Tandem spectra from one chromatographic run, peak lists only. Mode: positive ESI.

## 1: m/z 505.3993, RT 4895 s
strong (>30%): 487.371 496.919
medium (5-30%): 333.281 411.322 417.356 420.080 421.142 423.054 429.364 431.255 443.390 445.341 446.330 447.284 459.446 461.408 463.241 469.533 488.334
weak (<5%): 141.110 223.071 319.293 335.207 341.146 359.229 363.265 375.371 379.208 401.456 403.441 424.150 448.148 462.405 464.342 467.039 489.359

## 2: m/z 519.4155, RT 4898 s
strong (>30%): 459.276 501.456
medium (5-30%): 205.091 253.118 274.984 331.103 338.232 351.295 371.299 387.293 391.289 413.111 431.319 433.915 435.155 437.260 445.428 453.265 460.203 461.192 462.146 463.232 473.527 476.748 477.493 483.401 502.440
weak (<5%): 195.065 249.080 325.218 348.705 404.161 417.306 474.850 487.261 500.792

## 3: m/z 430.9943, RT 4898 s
strong (>30%): 98.984 104.992 208.953 311.295
medium (5-30%): 210.950 312.298 320.919 343.017 361.025
weak (<5%): 94.884 109.915 165.142 238.755 276.316 325.377

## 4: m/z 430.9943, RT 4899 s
strong (>30%): 237.143 311.314 318.975 320.907 349.120 371.222 373.184 413.342
medium (5-30%): 105.005 209.034 210.978 259.237 269.260 276.188 277.301 305.078 312.364 330.310 342.059 343.191 346.161 369.389 370.354 372.277 374.310 385.400 387.350 388.777 394.363 395.306 412.355 414.365
weak (<5%): 245.254 285.088 291.236 293.313

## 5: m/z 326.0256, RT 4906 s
strong (>30%): 224.979 266.987
medium (5-30%): 98.984 223.995 249.974 266.006 267.011 267.993
weak (<5%): 163.035 174.992 233.036 251.046

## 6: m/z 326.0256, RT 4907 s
strong (>30%): 250.956 267.000
medium (5-30%): 132.981 136.996 175.000 177.146 197.056 245.075 253.147 266.095 269.207 285.126 308.202 309.243 310.293
weak (<5%): 123.050 164.203 183.073 221.068 239.248 243.003 265.261 268.171 281.194 291.179 318.223

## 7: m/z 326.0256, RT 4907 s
strong (>30%): 266.006 266.990
medium (5-30%): 224.979
weak (<5%): 222.994 223.979 265.005

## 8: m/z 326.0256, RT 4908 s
strong (>30%): 265.996 307.222 308.267
medium (5-30%): 265.164 267.041 283.258 284.221 290.233 309.247
weak (<5%): 111.124 152.067 167.076 180.088 181.083 185.081 191.218 195.155 198.126 206.220 226.051 241.107 252.156 254.748 263.236 264.262 268.148 280.300

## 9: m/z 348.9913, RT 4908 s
strong (>30%): 95.085 104.992 109.102 123.081 128.879 151.120 184.986 199.146 288.983 291.075 329.000 330.201 330.261 331.245 331.275

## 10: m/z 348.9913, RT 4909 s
strong (>30%): 289.107 331.256
medium (5-30%): 163.005 193.224 203.136 233.088 261.217 267.127 273.019 291.101 303.232 305.232 307.102 313.322 319.270 330.297 332.202 340.396
weak (<5%): 89.014 150.136 161.046 165.125 195.081 205.141 219.139 243.195 245.163 247.173 263.294 265.242 275.118 290.273 293.200 314.207 321.317 347.324

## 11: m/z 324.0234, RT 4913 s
strong (>30%): 264.018 264.994 305.177 306.167
medium (5-30%): 123.057 137.031 179.026 179.990 204.181 209.157 212.085 225.211 235.085 238.901 252.219 265.977 267.112 279.155 281.213 282.142 288.249 289.253 296.358 307.117
weak (<5%): 151.111 193.110 197.120 198.035 221.249 236.183 237.180 240.943 251.112 277.212 280.288 283.000

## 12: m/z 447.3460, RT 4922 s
strong (>30%): 141.027 289.075 307.145
medium (5-30%): 85.016 99.027 148.922 429.336
weak (<5%): 83.107

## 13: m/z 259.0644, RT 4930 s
strong (>30%): 217.051 241.174 242.172
medium (5-30%): 115.033 156.943 163.050 174.022 177.029 185.223 197.150 199.108 201.108 213.121 214.921 218.008 231.158 240.265
weak (<5%): 90.079 106.996 127.035 131.989 135.035 136.093 141.038 147.154 153.108 161.170 185.898 191.048 193.182 198.112 202.085 214.173 216.102 225.104 228.264

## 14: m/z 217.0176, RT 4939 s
strong (>30%): 157.142 173.052 199.099
medium (5-30%): 115.041 155.073 157.917 175.125 176.070 189.060 198.169
weak (<5%): 111.016 121.104 129.077 143.090 147.139 161.157 173.977 182.032 183.167

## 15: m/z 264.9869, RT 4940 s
strong (>30%): 222.977 223.978 264.987
medium (5-30%): 221.993 224.979
weak (<5%): 247.243 247.972

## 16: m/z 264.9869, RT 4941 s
strong (>30%): 247.156
medium (5-30%): 125.034 137.030 149.047 163.130 176.999 187.163 191.095 205.033 206.963 219.178 222.106 246.291 248.122
weak (<5%): 81.086 83.102 95.062 97.013 109.118 123.104 135.111 151.035 159.104 165.113 173.048 181.084 183.113 193.179 201.146 204.163 209.141 221.206 223.077 229.122 235.847 237.193

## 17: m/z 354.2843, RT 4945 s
strong (>30%): 103.036 175.070 337.301
medium (5-30%): 294.287 295.170 336.334
weak (<5%): 163.104 267.217 268.999 273.191 280.224 293.236 296.185 308.181 319.349

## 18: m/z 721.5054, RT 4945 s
strong (>30%): 184.073
medium (5-30%): 185.077 400.996
weak (<5%): 125.076 128.115 213.922 259.063 326.381 364.103 384.209 421.738 572.619 633.740 678.591

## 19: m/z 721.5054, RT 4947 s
strong (>30%): 184.015 661.423 703.761
medium (5-30%): 185.067 397.289 463.363 465.458 523.602 533.559 537.624 540.131 574.692 575.679 579.150 580.747 591.630 592.542 597.696 603.217 605.399 619.327 632.845 636.463 637.385 639.385 647.660 659.845 662.686 663.611 677.633 685.788 691.648 702.774 704.658 705.552 712.433

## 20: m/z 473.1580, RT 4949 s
strong (>30%): 195.036 237.083 361.157 417.219
medium (5-30%): 103.075 104.992 116.969 296.941
weak (<5%): 111.937 133.038 158.062 195.100 238.095 319.108 426.878

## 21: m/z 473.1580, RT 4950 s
strong (>30%): 237.089 417.284
medium (5-30%): 195.037 385.429 388.133 391.036 413.316 415.286 454.507 455.476 456.393
weak (<5%): 267.088 287.177 311.316 325.102 329.353 341.272 343.343 357.356 373.375 389.143 399.386 411.467 416.382 427.471 429.218 430.349 431.349 437.410

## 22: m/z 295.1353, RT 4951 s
strong (>30%): 237.100 277.235
medium (5-30%): 123.136 137.045 179.089 207.185 221.139 235.206 236.224 249.307 253.232 267.304 276.188 278.247
weak (<5%): 95.111 97.079 120.944 138.999 149.172 155.179 159.064 163.129 165.128 169.107 176.224 181.172 193.232 199.168 217.108 219.240 233.200 234.130 239.277 251.081 260.223 263.282

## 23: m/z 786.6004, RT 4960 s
strong (>30%): 184.021 768.756
medium (5-30%): 392.400 503.182 531.526 557.692 617.266 622.945 645.650 663.725 673.897 681.059 698.867 700.668 701.537 702.447 705.230 725.559 726.761 727.741 728.875 729.719 743.655 767.870 769.674
weak (<5%): 474.529 587.527 601.830 655.565 712.638 714.818 723.798 741.874 742.689 744.448 757.948

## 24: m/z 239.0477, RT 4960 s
strong (>30%): 116.968 117.971 138.001 179.027 195.036 196.040 197.041
medium (5-30%): 162.000 180.995 182.154 222.186
weak (<5%): 124.112 134.979 135.981 138.984 139.113 156.011 180.011 196.169 221.202

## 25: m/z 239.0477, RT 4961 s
strong (>30%): 178.989 194.992 196.006 196.995 221.153
medium (5-30%): 133.100 178.077 181.168 182.234 193.088 222.266
weak (<5%): 123.042 124.047 139.050 164.109 177.192 203.196 211.140 220.265

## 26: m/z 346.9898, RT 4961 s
strong (>30%): 104.992 286.982
medium (5-30%): 99.866 135.118 150.901 158.031 229.770 240.201 280.919 329.180 332.142 333.991

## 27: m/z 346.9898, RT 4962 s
strong (>30%): 287.129 329.365
medium (5-30%): 123.134 137.129 150.189 161.107 163.013 187.062 189.002 207.169 235.181 259.296 261.183 262.055 263.236 265.065 273.334 277.241 285.255 288.328 289.241 301.223 305.185 305.989 330.278
weak (<5%): 81.018 90.946 145.069 151.155 193.105 207.923 221.182 245.156 247.241 264.038 265.840

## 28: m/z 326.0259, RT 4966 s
strong (>30%): 224.979 266.987
medium (5-30%): 98.984 223.995 249.974 266.006 267.011 267.993
weak (<5%): 153.070 163.034 174.993 233.037 251.048 253.139

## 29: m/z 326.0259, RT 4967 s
strong (>30%): 266.992
medium (5-30%): 133.065 137.000 175.057 183.021 197.126 245.134 250.990 253.237 285.287 308.260 309.276 310.247
weak (<5%): 123.053 181.157 195.232 221.143 239.174 249.300 266.084 268.015 269.144 281.092 283.158 291.281

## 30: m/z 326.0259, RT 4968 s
strong (>30%): 266.006 266.990
medium (5-30%): 224.979
weak (<5%): 222.994 223.978 265.005

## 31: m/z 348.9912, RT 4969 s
strong (>30%): 95.085 97.084 104.992 109.101 184.986 205.852 288.983 295.972 330.212 331.233
medium (5-30%): 92.092 195.808

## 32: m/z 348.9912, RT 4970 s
strong (>30%): 267.027 289.279 331.307
medium (5-30%): 163.126 209.176 288.206 291.141 303.165 307.089 330.274 332.260 340.370
weak (<5%): 81.078 83.019 123.132 125.117 147.030 149.026 179.168 191.189 195.074 196.242 205.249 211.028 219.266 235.252 243.281 247.079 248.266 261.222 268.016 275.145 279.108 285.099 287.335 305.213

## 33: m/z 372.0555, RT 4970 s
strong (>30%): 228.902 315.011
weak (<5%): 104.992 138.993 162.008 314.003

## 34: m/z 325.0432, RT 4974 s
strong (>30%): 265.013 265.985 307.224
medium (5-30%): 137.085 179.139 181.106 193.013 219.118 233.229 237.134 243.092 251.085 255.235 263.189 264.241 267.112 268.202 279.288 282.306 283.158 289.258 306.282 308.233
weak (<5%): 86.074 109.070 123.098 153.148 183.051 187.069 207.090 208.928 213.168 284.028 291.222 293.263 297.209

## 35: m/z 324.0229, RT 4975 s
strong (>30%): 264.003 264.987
medium (5-30%): 222.977
weak (<5%): 239.001

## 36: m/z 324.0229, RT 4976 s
strong (>30%): 264.095 265.088 305.307 306.315 307.345
medium (5-30%): 137.076 138.038 138.985 176.150 179.074 180.045 181.107 209.090 210.045 225.192 235.235 239.175 263.130 266.171 267.181 277.323 278.194 279.224 281.267 282.239 287.301 288.299 292.147
weak (<5%): 121.153 151.018 167.110 192.212 208.227 236.257 240.167 262.233

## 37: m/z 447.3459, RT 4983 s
strong (>30%): 85.056 141.072 289.099 307.201
medium (5-30%): 99.036 148.966 429.432
weak (<5%): 83.059 286.924 287.917 387.259 431.311

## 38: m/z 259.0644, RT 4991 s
strong (>30%): 199.166 217.022 241.131
medium (5-30%): 107.090 114.936 145.075 149.196 150.941 156.938 171.120 173.003 177.082 179.022 181.195 200.039 201.116 213.188 216.067 223.232 224.241 240.233 242.121
weak (<5%): 72.069 76.050 96.921 111.049 135.166 138.025 158.026 158.960 160.014 169.191 182.060 202.085 226.188 244.262

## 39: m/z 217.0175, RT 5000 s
strong (>30%): 156.998 173.151 199.175
medium (5-30%): 115.060 155.074 158.000 175.096 176.016 200.099
weak (<5%): 110.986 114.140 171.091 174.121 189.183

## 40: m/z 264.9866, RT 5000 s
strong (>30%): 222.977 223.978 264.987
medium (5-30%): 221.993 224.979
weak (<5%): 247.242 247.972

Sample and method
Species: Homo sapiens
MS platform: LTQ Orbitrap Velos
Study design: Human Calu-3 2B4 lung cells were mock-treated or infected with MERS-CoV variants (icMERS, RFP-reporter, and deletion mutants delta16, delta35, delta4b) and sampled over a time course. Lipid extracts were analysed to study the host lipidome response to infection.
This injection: treatment: mock infection; time: 0 hours; method: lipidomics, positive mode; material: Calu-3 2B4 cells
Study: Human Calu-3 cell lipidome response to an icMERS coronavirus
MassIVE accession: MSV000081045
